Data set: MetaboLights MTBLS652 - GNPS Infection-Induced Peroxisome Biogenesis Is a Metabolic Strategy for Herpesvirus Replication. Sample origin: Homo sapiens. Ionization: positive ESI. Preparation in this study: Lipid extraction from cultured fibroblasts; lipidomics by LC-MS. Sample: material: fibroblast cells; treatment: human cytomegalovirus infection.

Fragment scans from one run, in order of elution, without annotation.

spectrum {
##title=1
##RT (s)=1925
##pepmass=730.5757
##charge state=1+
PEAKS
266.2536|5;
294.2158|8;
339.0873|23;
353.3225|2;
364.1630|35;
367.2479|6;
367.9531|2;
378.2389|5;
390.1481|3;
392.1128|100;
463.9598|2;
559.5438|3;
589.4917|3;
712.2638|13;
712.8379|2
}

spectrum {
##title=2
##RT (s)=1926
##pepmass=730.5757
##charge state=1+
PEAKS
294.2713|13;
339.1762|19;
364.1607|21;
367.0996|5;
378.1750|4;
392.1157|100;
589.3824|5;
712.3052|11
}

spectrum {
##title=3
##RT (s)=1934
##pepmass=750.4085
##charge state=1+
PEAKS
266.0000|8;
272.8333|7;
364.1927|100;
388.9135|25;
390.1760|59;
392.0833|9;
420.0833|6;
453.0367|13;
463.1959|19;
478.1259|16;
486.4167|7;
530.0833|6;
607.2825|20;
609.3818|16;
622.5834|8;
626.1667|9;
645.1667|9;
688.7899|12;
709.0327|22;
709.7814|16;
717.9680|17;
732.3256|35
}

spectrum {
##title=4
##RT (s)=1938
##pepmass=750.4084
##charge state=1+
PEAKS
240.8682|6;
291.1667|3;
294.1400|7;
358.9167|3;
360.9502|7;
364.2760|16;
387.2901|5;
390.2349|45;
451.2903|7;
468.1667|3;
469.3333|3;
480.9509|6;
493.8070|8;
596.3239|14;
603.0000|5;
609.5659|15;
624.7133|6;
629.2778|7;
632.9530|6;
663.4018|11;
669.5000|3;
690.2885|6;
705.0000|4;
705.5000|4;
709.2036|100;
709.7500|3;
715.1241|7;
732.2110|7
}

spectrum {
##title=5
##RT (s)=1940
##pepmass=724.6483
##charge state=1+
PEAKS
266.1704|14;
271.1562|19;
288.8922|27;
307.0498|11;
364.1951|100;
385.2166|11;
399.2951|10;
420.3334|21;
423.2097|7;
426.1293|17;
435.5000|6;
437.1267|12;
468.5435|8;
550.6329|10;
566.6674|10;
587.3402|31;
607.0319|12;
609.1142|12;
652.1429|12;
660.3334|7;
661.2728|70;
663.3046|9;
666.9520|8;
678.8624|54;
679.5249|11;
706.0887|16;
706.8859|58;
707.5447|21
}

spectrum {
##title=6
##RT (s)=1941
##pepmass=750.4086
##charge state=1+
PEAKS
263.2500|3;
282.8797|9;
294.3333|3;
361.1287|7;
363.9974|12;
383.1667|3;
389.8333|3;
446.2425|18;
454.0288|8;
490.6667|3;
509.2108|9;
510.4167|3;
562.8079|8;
603.2500|3;
607.0460|6;
609.3832|28;
622.3334|3;
642.7500|4;
651.1364|7;
705.2104|7;
707.0000|4;
709.0880|100;
714.6971|8;
718.6213|5;
722.3334|3;
732.1415|14;
732.6570|19;
735.6168|8
}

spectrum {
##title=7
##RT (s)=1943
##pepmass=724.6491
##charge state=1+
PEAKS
236.9714|13;
266.1667|7;
271.1197|26;
277.2941|18;
292.1275|12;
334.9563|10;
364.1605|49;
370.2058|20;
409.9609|10;
426.2846|13;
437.2032|13;
440.1257|9;
486.4153|25;
491.0833|7;
577.3769|13;
580.1192|11;
587.2500|9;
595.3864|16;
678.2500|9;
679.0693|100;
681.4520|42;
683.6983|16;
688.1667|8;
701.2050|15;
706.2513|33;
707.2500|30;
709.0000|7;
714.7202|15
}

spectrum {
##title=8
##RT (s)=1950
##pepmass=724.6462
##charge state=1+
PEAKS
234.9686|8;
266.0783|12;
269.0000|4;
271.1557|15;
289.0199|43;
293.1667|3;
361.2225|16;
364.1446|100;
373.0339|9;
437.0564|71;
459.0000|3;
479.3333|4;
519.1198|10;
545.1667|3;
556.2010|8;
577.2772|13;
587.3724|55;
588.8691|6;
606.8334|4;
643.2927|6;
660.9303|31;
661.4626|33;
663.2500|3;
679.2984|29;
694.6264|6;
705.7014|8;
706.2786|30;
707.1685|34
}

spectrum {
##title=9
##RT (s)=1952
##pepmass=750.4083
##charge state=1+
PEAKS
337.2500|3;
364.2487|10;
390.2381|16;
397.9623|8;
509.4599|5;
512.4167|3;
536.0833|2;
602.5834|2;
606.9543|5;
609.1196|30;
663.1171|6;
668.6667|2;
669.7500|3;
674.2500|2;
687.0393|17;
692.6434|7;
705.1130|21;
709.2667|100;
714.6342|5;
715.5834|3;
730.0759|12;
732.0607|14;
732.8790|9
}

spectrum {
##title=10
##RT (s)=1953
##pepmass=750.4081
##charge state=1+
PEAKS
261.0833|3;
266.3355|10;
271.1667|2;
280.2500|2;
361.0304|6;
364.1483|19;
387.2872|7;
390.1697|29;
397.2091|7;
450.9634|4;
467.3333|2;
478.4616|4;
607.3463|6;
609.2884|38;
621.7157|8;
651.1667|3;
660.5283|5;
663.2014|24;
686.7959|5;
705.1865|29;
709.2758|100;
720.6190|5;
732.3218|18
}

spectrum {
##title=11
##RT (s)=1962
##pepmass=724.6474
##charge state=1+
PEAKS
266.2406|28;
271.2468|25;
289.0631|57;
306.9577|7;
361.1735|24;
364.1869|100;
437.0246|85;
439.3593|7;
451.1293|7;
453.1743|16;
517.4564|12;
527.5316|6;
577.3001|6;
577.8282|10;
580.6191|5;
586.9698|27;
587.4938|37;
609.0392|11;
643.0378|13;
660.8209|18;
661.3727|53;
665.1372|7;
678.9100|29;
681.2175|18;
706.2683|24;
706.8859|40;
707.4565|6;
712.0843|13
}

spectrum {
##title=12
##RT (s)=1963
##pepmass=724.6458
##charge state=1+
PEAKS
266.2766|7;
271.2090|22;
272.3000|5;
288.9590|36;
292.2033|4;
334.8333|2;
356.2500|3;
361.2827|13;
362.9146|9;
364.0978|61;
379.0739|10;
437.1851|100;
439.9557|4;
552.2075|4;
570.4783|15;
575.1236|5;
577.2683|10;
587.3063|36;
623.2791|6;
643.4547|11;
660.7919|6;
661.3342|53;
663.0000|4;
663.7085|8;
665.0316|14;
678.0496|8;
679.1833|54;
706.9706|45
}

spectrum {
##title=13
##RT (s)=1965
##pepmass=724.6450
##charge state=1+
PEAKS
271.1422|26;
273.1305|9;
289.1384|22;
307.2802|9;
336.9620|8;
346.7148|13;
361.0521|35;
364.2976|87;
379.2200|15;
391.1247|6;
436.4576|6;
437.1433|90;
441.0308|12;
533.1343|11;
559.1203|13;
577.4003|17;
580.9477|8;
587.2123|69;
600.6329|8;
601.2960|12;
660.6050|19;
661.3270|47;
678.6276|27;
679.1723|92;
688.2870|8;
705.4646|11;
706.1285|10;
706.9420|100
}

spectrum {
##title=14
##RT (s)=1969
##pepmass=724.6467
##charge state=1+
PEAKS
236.0833|3;
266.2306|10;
271.2449|9;
288.9586|61;
361.1714|7;
364.0239|100;
398.7997|4;
425.3344|5;
436.3286|7;
437.1570|61;
438.7815|6;
440.1667|4;
451.0801|8;
566.1286|6;
587.2800|20;
589.1262|3;
609.1409|5;
623.3703|7;
625.2500|3;
646.7092|4;
661.3408|34;
663.4167|3;
665.1069|5;
679.1882|35;
704.7821|5;
706.0756|25;
706.8163|42;
707.3987|16
}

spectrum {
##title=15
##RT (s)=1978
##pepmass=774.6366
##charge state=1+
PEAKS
446.1610|2;
482.1552|12;
504.1791|28;
505.1679|50;
506.1122|8;
508.2447|8;
509.2586|10;
510.3273|2;
532.3065|7;
533.3161|4;
536.2675|5;
591.4037|3;
631.2899|6;
632.2729|100;
633.3104|16;
731.3522|9;
754.7305|3;
755.3817|11;
756.3294|3
}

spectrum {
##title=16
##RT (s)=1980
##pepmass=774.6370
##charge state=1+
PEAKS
341.1264|2;
390.2260|2;
482.1902|20;
504.2545|32;
505.2267|65;
506.3709|10;
508.2133|10;
509.1907|10;
510.2463|6;
532.3090|4;
533.3167|5;
591.3555|5;
631.3431|5;
632.2629|100;
633.3886|35;
730.8661|3;
731.4835|8;
755.3489|23;
756.2150|14
}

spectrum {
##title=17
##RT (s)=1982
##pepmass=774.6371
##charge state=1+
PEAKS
482.2178|14;
504.0930|23;
505.1601|46;
506.3274|7;
507.3586|2;
508.3159|7;
509.2170|11;
510.0850|2;
532.2578|4;
533.1493|7;
536.1945|7;
590.8602|3;
591.4210|3;
631.1214|8;
632.2537|100;
633.2602|17;
731.3887|4;
755.2452|16;
755.9960|9;
756.5487|3
}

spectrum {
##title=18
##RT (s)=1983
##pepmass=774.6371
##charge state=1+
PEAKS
444.8322|4;
445.6974|4;
464.0217|2;
480.1331|2;
481.4676|2;
482.1444|13;
504.1864|34;
505.1441|50;
506.2041|7;
508.1601|7;
508.7367|2;
509.2639|9;
532.1821|5;
533.2344|4;
536.2368|4;
591.2726|7;
631.1834|13;
632.2749|100;
633.2385|18;
731.3594|10;
755.2317|19;
756.0733|4;
756.5922|5
}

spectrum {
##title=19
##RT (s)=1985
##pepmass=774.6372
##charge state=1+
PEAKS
464.3305|6;
482.1805|18;
491.3708|3;
504.2448|25;
505.2630|41;
506.0888|7;
506.6070|2;
508.2935|6;
509.2524|8;
510.1109|6;
532.2692|10;
533.1015|8;
534.1852|2;
536.3154|5;
590.6088|3;
591.3067|8;
631.3445|16;
632.2811|100;
633.2204|20;
731.1946|7;
731.7871|4;
755.1715|18;
756.1969|10
}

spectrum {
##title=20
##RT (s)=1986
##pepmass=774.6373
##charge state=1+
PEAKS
390.1515|2;
464.0981|5;
474.0538|3;
482.1503|29;
504.2222|22;
505.2048|36;
506.1532|4;
508.2749|10;
509.2340|8;
510.2972|6;
532.3613|11;
533.0339|4;
536.0258|6;
591.2782|9;
630.4612|3;
631.3112|19;
632.2809|100;
633.2525|30;
716.7949|2;
731.3438|4;
755.4289|11;
756.1147|10
}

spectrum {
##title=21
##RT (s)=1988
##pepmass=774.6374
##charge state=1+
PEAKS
390.0215|4;
464.2752|4;
482.1921|31;
504.2592|23;
505.2212|27;
506.2849|4;
508.1959|8;
509.2918|4;
510.1952|6;
532.2662|8;
533.4160|3;
536.2671|4;
558.3681|4;
590.5483|6;
591.2557|7;
631.2064|5;
632.1682|100;
632.7570|18;
633.3339|15;
663.6655|2;
727.1990|2;
731.3491|8;
755.1262|16;
755.8749|2;
756.4489|3
}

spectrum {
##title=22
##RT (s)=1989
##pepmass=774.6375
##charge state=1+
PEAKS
342.2312|3;
364.1522|2;
382.1377|3;
476.2302|6;
477.1133|4;
478.3798|2;
482.1706|25;
504.0181|19;
505.2372|27;
506.2359|6;
508.1396|4;
509.2616|6;
510.2767|8;
532.2602|14;
533.1089|5;
534.0584|2;
536.8964|4;
591.1492|15;
631.2515|5;
632.2056|100;
632.7781|10;
633.2886|12;
658.1829|4;
713.9218|3;
730.9150|4;
731.5059|5;
755.1469|6;
755.7924|8
}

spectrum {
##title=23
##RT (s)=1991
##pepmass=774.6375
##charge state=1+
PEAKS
280.8862|2;
445.0736|7;
464.4779|4;
481.3599|3;
482.2131|37;
504.2778|28;
505.1535|22;
506.3880|4;
508.0536|4;
509.3182|7;
510.3214|12;
531.9150|5;
532.4507|9;
536.2642|4;
591.3639|7;
631.4653|5;
632.2853|100;
633.2780|20;
731.2499|6;
754.8370|2;
755.4128|6;
756.2372|12
}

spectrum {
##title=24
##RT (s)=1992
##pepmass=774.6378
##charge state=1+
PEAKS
398.3464|3;
464.1361|5;
482.1863|25;
504.2358|16;
505.2844|13;
506.2482|5;
509.4151|7;
510.3055|8;
532.2100|9;
533.1209|2;
536.3279|4;
591.2902|13;
619.3304|2;
631.3660|5;
632.2443|100;
633.3051|26;
730.9830|5;
731.5595|2;
754.8325|4;
756.1017|12;
756.6311|3
}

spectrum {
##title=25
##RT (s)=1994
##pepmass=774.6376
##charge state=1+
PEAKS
385.1612|2;
392.1763|2;
454.1962|2;
464.0572|5;
482.2089|36;
504.1490|21;
505.2426|32;
506.3122|4;
508.3734|4;
509.2714|6;
510.2701|9;
532.2622|13;
533.0650|2;
536.1797|2;
559.2216|5;
590.4699|3;
591.2657|12;
630.3480|4;
631.3568|13;
632.2796|100;
633.3130|28;
656.4915|2;
731.0252|13;
755.2509|15;
756.2625|14
}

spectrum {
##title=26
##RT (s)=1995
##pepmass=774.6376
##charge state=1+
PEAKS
354.3606|2;
445.0861|3;
464.2590|2;
475.9202|2;
482.1737|38;
492.0052|3;
504.1944|23;
505.1025|32;
506.1382|5;
508.4186|2;
509.1439|9;
509.9356|11;
510.4377|10;
532.0656|13;
533.0659|6;
533.6582|3;
536.3776|9;
591.0500|22;
631.2537|3;
631.7720|13;
632.3368|100;
633.3625|15;
672.8051|5;
731.0718|7;
731.8525|4;
738.0882|4;
755.3474|14;
756.6028|11
}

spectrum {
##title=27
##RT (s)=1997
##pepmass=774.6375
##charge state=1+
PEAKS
363.8191|3;
369.4463|4;
370.1431|4;
390.0913|5;
399.3258|3;
464.2415|5;
482.2210|49;
504.2920|19;
505.1456|12;
506.2246|8;
508.2346|7;
509.1467|5;
510.1113|22;
518.6508|4;
532.2393|10;
533.1370|9;
536.0797|7;
558.0596|4;
591.3239|25;
631.2401|15;
632.2638|100;
633.2643|27;
714.5290|7;
731.4216|3;
744.7241|4;
754.8324|3;
755.5004|6;
756.3074|13
}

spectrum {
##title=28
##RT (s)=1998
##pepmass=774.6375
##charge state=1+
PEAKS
411.3167|3;
464.3638|4;
482.1914|27;
504.3602|12;
505.1938|19;
506.2538|3;
508.0111|5;
509.2908|6;
509.9900|9;
510.5628|8;
532.3513|12;
533.0363|6;
534.1926|5;
591.2341|13;
631.7427|9;
632.3669|100;
633.3473|31;
646.3772|2;
713.4003|2;
714.4174|2;
727.3146|3;
731.2277|10;
755.3432|10
}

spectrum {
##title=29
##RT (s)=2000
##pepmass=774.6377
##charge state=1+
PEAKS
341.4063|2;
342.2104|3;
385.1449|4;
398.2197|3;
464.3831|6;
473.8853|2;
482.1194|46;
504.0820|13;
504.5973|3;
505.2960|21;
506.3617|5;
508.1250|5;
510.2509|18;
517.9720|2;
532.0930|8;
534.0141|2;
536.3156|3;
590.8044|4;
591.3362|21;
611.4855|3;
631.2102|19;
632.2782|100;
633.2815|46;
731.3792|8;
744.0155|2;
755.3333|5;
755.9048|3;
756.4958|11
}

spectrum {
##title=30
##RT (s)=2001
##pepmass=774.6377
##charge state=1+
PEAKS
230.8035|4;
369.4253|2;
370.9962|2;
381.3441|2;
390.0299|3;
394.9869|2;
454.0359|2;
463.7474|2;
464.3588|3;
481.3701|4;
482.2466|36;
492.1943|7;
504.1032|35;
505.2469|21;
507.9816|3;
509.1343|4;
510.2340|41;
532.1827|16;
533.8439|6;
591.2236|15;
631.2390|9;
632.1797|100;
633.1909|18;
696.1406|2;
714.4145|8;
755.5347|10;
756.4563|12
}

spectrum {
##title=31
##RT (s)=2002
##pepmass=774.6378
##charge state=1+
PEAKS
324.9048|3;
343.0221|5;
369.9061|3;
389.8128|3;
445.1144|3;
464.1506|3;
480.8036|3;
482.1649|53;
492.2410|9;
504.2216|19;
505.4237|15;
506.2386|2;
509.3672|2;
510.3047|44;
532.4491|7;
533.1367|3;
536.3473|13;
564.3738|6;
591.1727|30;
603.4072|3;
629.5156|3;
632.2288|100;
633.2692|40;
658.7315|4;
713.5740|8;
731.2656|6;
755.2342|8;
756.4296|3
}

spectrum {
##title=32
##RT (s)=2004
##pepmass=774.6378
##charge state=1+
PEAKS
227.1205|3;
385.2212|8;
390.0147|6;
434.7760|3;
448.9942|4;
464.4014|2;
476.5107|6;
481.3286|4;
482.2166|57;
492.3542|6;
504.1288|12;
505.2483|24;
509.5242|12;
510.2178|74;
532.2759|6;
536.2698|4;
537.3315|4;
591.1534|51;
601.3331|3;
630.9910|11;
631.6384|11;
632.2889|100;
633.4462|48;
731.1953|8;
755.0677|4;
755.5862|7;
756.4108|4
}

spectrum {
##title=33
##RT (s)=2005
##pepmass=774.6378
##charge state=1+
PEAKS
361.2408|5;
364.3028|3;
390.2413|3;
445.0103|3;
482.1781|48;
492.2475|5;
504.1421|33;
505.2024|15;
505.8181|8;
507.8616|7;
510.1539|52;
518.4278|3;
532.0273|25;
532.6150|6;
536.2953|14;
575.3461|3;
591.1324|30;
631.2471|13;
632.2192|100;
633.3369|32;
657.6441|6;
675.4060|6;
713.9235|9;
714.4678|11;
731.2957|8;
732.4138|4;
755.5269|5;
756.4102|5
}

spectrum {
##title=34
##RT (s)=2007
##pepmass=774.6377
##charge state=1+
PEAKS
274.9569|2;
295.1337|9;
390.1582|6;
435.3212|3;
464.3451|11;
480.3900|5;
481.4364|3;
482.1811|58;
482.6837|6;
492.1802|12;
495.9869|4;
504.1799|26;
505.2768|17;
506.0829|3;
508.3075|3;
510.2883|100;
532.0461|18;
533.4006|11;
536.5187|10;
546.2499|2;
567.7844|3;
591.2228|74;
632.2654|84;
633.2969|49;
714.4310|15;
729.5702|13;
755.8462|23;
756.6420|9
}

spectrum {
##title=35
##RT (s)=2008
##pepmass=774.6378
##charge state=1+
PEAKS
340.7191|2;
390.0769|4;
392.1449|2;
473.9287|4;
482.1470|49;
492.1756|13;
504.3174|29;
505.1604|12;
505.7192|2;
506.2946|2;
508.4015|6;
510.2211|70;
532.3286|12;
533.1890|5;
536.1166|3;
591.3514|24;
632.1876|100;
633.3394|24;
635.0009|4;
685.6251|5;
714.1387|3;
730.9282|3;
731.4393|8;
739.3026|3;
752.3862|3
}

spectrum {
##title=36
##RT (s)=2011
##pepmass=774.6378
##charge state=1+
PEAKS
325.0813|4;
370.8608|5;
390.3424|10;
446.1779|5;
451.0512|3;
454.3026|3;
463.9895|5;
482.1942|68;
492.1807|7;
504.0783|35;
505.5029|5;
506.0099|3;
509.2061|16;
509.7704|15;
510.2776|79;
532.1038|7;
533.1567|5;
535.5406|10;
536.2675|6;
590.4001|6;
591.2234|26;
612.9674|7;
631.3227|10;
632.2568|100;
633.3834|20;
713.3049|3;
731.3061|26;
756.8257|5
}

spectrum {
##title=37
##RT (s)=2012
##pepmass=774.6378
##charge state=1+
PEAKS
320.9037|6;
337.1313|6;
369.0289|9;
370.8667|8;
482.2283|69;
492.2248|11;
504.2516|60;
505.1664|5;
509.5501|35;
510.2493|100;
510.8760|8;
532.2247|10;
533.2834|5;
536.3707|5;
538.2979|7;
591.2056|40;
614.9240|4;
619.1603|4;
630.6115|4;
631.4961|3;
632.2721|55;
633.1662|45;
692.0704|5;
709.3181|13;
714.1365|11;
715.8779|4;
731.4736|20;
756.0374|21
}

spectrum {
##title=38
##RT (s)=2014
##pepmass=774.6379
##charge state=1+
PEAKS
369.2320|4;
389.9299|5;
464.2784|5;
478.2241|2;
482.1682|41;
492.2945|4;
501.1605|3;
504.2032|18;
505.2336|10;
508.2958|9;
510.1375|100;
515.9653|3;
532.0280|12;
536.5068|3;
589.0509|6;
591.0595|13;
591.5640|15;
631.8300|11;
632.4481|51;
633.2562|27;
658.7136|3;
686.4088|10;
732.3411|4;
738.3350|4;
755.6103|4;
756.5854|7;
757.2651|3
}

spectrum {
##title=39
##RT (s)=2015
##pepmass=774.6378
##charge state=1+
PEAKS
321.0598|2;
390.1863|4;
394.0500|2;
464.0653|2;
468.4799|3;
478.1767|2;
482.1790|20;
485.0990|3;
492.3818|5;
504.1133|19;
504.6622|3;
505.2892|11;
508.2470|3;
509.1273|4;
510.1717|100;
532.2281|4;
591.1680|28;
604.5573|3;
611.4673|3;
631.1288|6;
631.8166|13;
632.4020|37;
633.4459|21;
711.1666|3;
731.2209|4;
731.8959|3
}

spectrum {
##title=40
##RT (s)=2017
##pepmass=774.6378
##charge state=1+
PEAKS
342.7209|6;
370.9744|8;
390.0874|12;
406.1115|12;
428.4887|7;
450.0899|5;
464.2390|10;
480.2343|9;
482.2873|100;
492.4808|6;
504.3740|34;
505.3667|6;
508.3577|7;
509.8598|14;
510.3683|94;
532.2303|8;
536.2072|9;
538.3541|8;
591.2705|39;
611.2125|6;
631.4423|7;
632.2618|86;
633.3331|16;
657.1749|12;
686.8606|5;
710.7210|6;
714.4714|6;
755.4470|11
}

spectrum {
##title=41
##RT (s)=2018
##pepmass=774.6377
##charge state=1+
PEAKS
292.0941|3;
292.8067|4;
389.9944|10;
392.9240|2;
433.9404|4;
450.2734|4;
451.2969|4;
463.8879|6;
482.2075|66;
492.3638|16;
504.4689|19;
505.0623|3;
506.0394|5;
508.1349|4;
510.0611|100;
532.2871|13;
536.2543|3;
590.9244|24;
591.5199|9;
619.1335|3;
632.3636|62;
633.3130|11;
646.4451|4;
714.3491|3;
731.4227|12;
732.0870|4;
756.4255|6;
765.9273|3
}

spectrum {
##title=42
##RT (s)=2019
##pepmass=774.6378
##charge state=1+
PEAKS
289.2894|3;
356.3004|4;
362.2874|5;
446.1283|5;
464.1638|9;
482.2349|26;
492.0763|8;
504.2119|11;
505.3226|9;
506.2672|4;
509.1326|4;
510.2500|100;
516.2991|6;
518.5775|3;
532.2323|7;
533.1920|6;
536.3724|4;
548.2252|3;
591.2454|51;
592.0633|3;
632.1511|49;
632.6556|6;
633.3483|14;
656.2420|6;
697.3409|3;
714.9703|4;
742.5839|3;
755.3731|10
}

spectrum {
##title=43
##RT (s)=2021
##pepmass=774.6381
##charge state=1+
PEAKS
346.9298|4;
390.3195|5;
427.0346|6;
444.8882|3;
451.2480|2;
454.0833|3;
464.2558|8;
482.1100|46;
504.2462|25;
505.3240|11;
509.0581|7;
510.2331|99;
532.1919|11;
591.1746|46;
630.4028|4;
632.3184|100;
633.4252|6;
643.4387|4;
652.5540|7;
726.7414|4;
727.3337|3;
730.4757|5;
731.4815|5;
732.4167|5;
755.4500|2;
756.0604|16
}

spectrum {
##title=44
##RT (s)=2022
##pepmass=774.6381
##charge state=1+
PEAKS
370.3997|3;
390.1284|2;
394.2692|3;
445.3060|5;
450.0594|4;
461.4501|8;
482.3165|57;
492.1537|14;
504.2457|32;
505.1216|14;
506.0375|4;
507.2513|2;
508.5984|3;
509.5991|12;
510.2273|100;
532.1597|7;
588.5715|4;
591.1425|28;
615.2186|3;
631.3997|9;
632.2164|40;
633.1469|25;
645.0531|5;
658.4403|7;
714.2496|13;
731.3489|10;
755.3450|14;
756.0287|2
}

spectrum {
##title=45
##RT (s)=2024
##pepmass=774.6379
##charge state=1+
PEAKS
236.9586|10;
369.3933|6;
370.1199|5;
385.0898|11;
404.9399|7;
464.2465|10;
473.0163|7;
482.0950|52;
492.0975|19;
504.0316|40;
505.2193|29;
508.1276|32;
509.4021|7;
510.2233|100;
532.3244|14;
567.0768|7;
589.2100|6;
590.8846|5;
591.5419|47;
619.1584|5;
631.4337|8;
632.2461|61;
633.4318|34;
644.1326|4;
646.1908|5;
714.1335|8;
715.3375|5;
756.2798|16
}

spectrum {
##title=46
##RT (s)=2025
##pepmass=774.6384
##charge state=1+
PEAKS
258.0423|6;
308.0027|5;
341.3495|5;
360.2184|2;
390.1490|4;
444.9280|5;
450.4593|4;
464.3330|9;
482.1241|24;
491.9921|10;
504.0374|15;
505.1165|2;
506.3655|9;
509.4474|3;
510.1593|100;
532.1957|13;
536.4926|4;
591.2269|31;
618.1724|2;
619.5690|3;
631.5253|14;
632.3015|76;
633.4588|13;
692.9075|5;
731.0460|6;
731.5716|7;
755.8117|9;
756.4474|5
}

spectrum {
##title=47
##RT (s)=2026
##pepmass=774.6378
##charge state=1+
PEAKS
368.8176|5;
385.1848|3;
390.4449|3;
462.2501|4;
464.2559|10;
482.1562|29;
492.1038|7;
504.3218|22;
505.1183|20;
508.1967|2;
510.2592|100;
519.5001|3;
538.2487|2;
560.5556|2;
590.4809|4;
591.1003|27;
591.7885|6;
631.4337|5;
632.3470|41;
633.2627|16;
658.1935|4;
714.2911|4;
728.0925|2;
732.4872|3;
741.8931|4;
755.3801|3;
756.0627|7;
757.5879|2
}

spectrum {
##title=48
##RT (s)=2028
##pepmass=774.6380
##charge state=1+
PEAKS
413.3225|5;
464.3460|3;
476.0758|7;
481.9732|16;
482.5642|12;
490.5175|5;
492.2963|11;
493.3096|3;
504.3166|17;
505.1167|4;
509.2574|5;
510.2261|100;
531.8083|3;
532.5429|14;
536.4895|3;
538.0707|3;
589.5811|3;
591.1632|31;
599.9940|5;
632.0213|28;
632.7148|22;
633.3970|20;
708.9995|6;
714.3085|5;
730.8799|9;
731.4774|5;
744.4130|6;
756.1450|7
}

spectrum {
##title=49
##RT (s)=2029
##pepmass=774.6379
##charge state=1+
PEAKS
221.8889|5;
319.0954|2;
389.8780|6;
433.0625|10;
463.0966|2;
463.8139|3;
464.3670|3;
482.2465|47;
483.2466|2;
492.3090|14;
504.3359|28;
505.5056|4;
509.6859|5;
510.2505|100;
528.1380|4;
532.2491|12;
538.4421|6;
591.3707|30;
619.4728|4;
631.1573|2;
632.2315|47;
633.3237|24;
669.1996|2;
713.1499|5;
713.9216|2;
731.1626|15;
755.6223|7;
756.4522|5
}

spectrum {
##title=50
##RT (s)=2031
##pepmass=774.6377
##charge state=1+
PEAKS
305.9654|5;
390.2541|6;
421.1606|4;
432.7751|5;
445.3806|4;
464.1922|6;
482.2911|38;
492.1676|12;
501.4406|5;
504.0897|10;
508.3417|10;
509.4639|8;
510.1606|100;
531.8480|3;
532.8433|4;
538.7214|7;
591.0416|19;
591.5667|10;
609.8931|7;
631.4654|4;
632.1755|41;
633.3152|12;
658.0718|3;
673.4835|6;
713.4034|8;
731.2255|9;
755.3282|7;
756.7036|8
}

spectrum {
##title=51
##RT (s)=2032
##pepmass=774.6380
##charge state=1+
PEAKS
292.3032|3;
295.7968|3;
385.0798|3;
390.0550|7;
394.2386|2;
421.2606|3;
428.8496|2;
444.7276|2;
464.1139|10;
474.4803|14;
476.2473|3;
481.9479|11;
482.4547|9;
492.1400|9;
504.3313|31;
505.4281|8;
509.6231|11;
510.2035|100;
568.6271|7;
591.2111|30;
613.2831|2;
619.6315|5;
631.1818|9;
632.0417|28;
633.4081|7;
714.2986|10;
755.9050|7;
756.7188|5
}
